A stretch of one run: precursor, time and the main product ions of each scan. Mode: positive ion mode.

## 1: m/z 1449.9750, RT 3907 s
573.6601:23 576.8509:39 599.7863:23 601.5089:27 602.5085:23 847.5050:32 848.4626:58 849.5092:38 850.6082:55 851.6172:41 874.5106:85 875.5076:81 876.4828:100 877.5619:48

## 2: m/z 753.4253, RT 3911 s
339.9225:14 361.3628:50 364.2300:49 365.2769:16 379.3727:100 389.3991:13 392.2993:91 393.2915:40 655.6456:10 694.5723:46 707.5955:14 734.5931:20 735.5986:34 736.4043:43

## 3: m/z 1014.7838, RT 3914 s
91.0543:4 93.0700:4 95.0856:4 121.1012:4 279.2682:6 282.2791:19 307.2997:4 310.3104:27 385.2738:14 532.5452:82 550.5554:4 612.5114:5 630.5218:100 631.5298:3

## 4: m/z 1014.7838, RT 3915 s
385.3153:3 402.2776:3 532.6277:3 550.6274:7 607.5312:4 630.5583:100 631.6968:3 635.7186:6 774.5446:2 890.4784:2 921.4020:2 995.9675:7 996.8286:34 997.7970:2

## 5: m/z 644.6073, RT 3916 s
116.8391:6 133.0876:8 196.8179:5 262.2529:100 264.2679:29 265.2717:10 269.2461:8 292.2995:9 306.8569:7 347.9150:6 430.6824:7 547.8065:6 618.4965:7 630.5165:8

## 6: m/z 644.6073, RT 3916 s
262.2695:33 264.2568:34 265.2930:25 266.2826:11 269.1543:8 280.2381:7 341.3529:10 342.3578:7 542.6597:6 581.4534:7 609.7515:18 614.7371:7 626.6595:100 627.5693:41

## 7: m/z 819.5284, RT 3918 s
93.9973:3 97.9369:3 107.9864:3 115.0581:3 116.9597:3 116.9630:3 142.9545:4 184.0729:100 185.0766:13 378.3477:3 478.8907:3 627.5099:4

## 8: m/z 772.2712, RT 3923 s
106.8501:6 149.0447:62 167.0549:16 184.0728:19 221.0839:100 225.0425:82 231.2900:5 239.0948:47 281.0512:28 295.1030:21 299.0616:45 355.0703:7 553.5481:5 652.5819:6

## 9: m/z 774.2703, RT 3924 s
208.2026:12 239.1745:10 278.3040:10 297.3718:9 310.3674:21 371.2213:15 457.3038:18 480.9947:13 611.6033:14 623.7064:8 731.6967:100 738.4670:8 755.9845:19 756.9194:81

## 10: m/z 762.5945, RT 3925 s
184.0237:100 185.0123:8 186.0576:3 393.3625:1 524.4166:1 577.6174:2 621.7175:6 702.6155:1 719.6477:3 732.6495:1 744.2162:2 744.9922:2 745.7623:1

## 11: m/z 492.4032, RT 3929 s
154.1609:20 235.1430:20 277.3475:26 282.1794:38 296.3629:25 395.1215:37 409.4764:50 419.1102:36 422.4428:40 423.2012:33 439.4366:46 447.3418:100 471.4687:28 474.3583:42

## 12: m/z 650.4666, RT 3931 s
347.2720:4 348.1803:6 349.2665:3 386.2834:6 387.2454:8 388.3210:4 441.3176:10 442.3271:59 443.3496:100 444.3352:63 593.4960:22 594.4620:42

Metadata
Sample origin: Mus musculus
MS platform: LTQ Orbitrap Velos
Extract: MPLEx chloroform/methanol, lipid phase
Material: brain cortex
Strain: C57BL/6J
Method: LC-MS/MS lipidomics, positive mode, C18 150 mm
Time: 1 days
Treatment: wild-type West Nile virus
Project: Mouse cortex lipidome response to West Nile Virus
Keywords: omics, lipidomics, WNV
MassIVE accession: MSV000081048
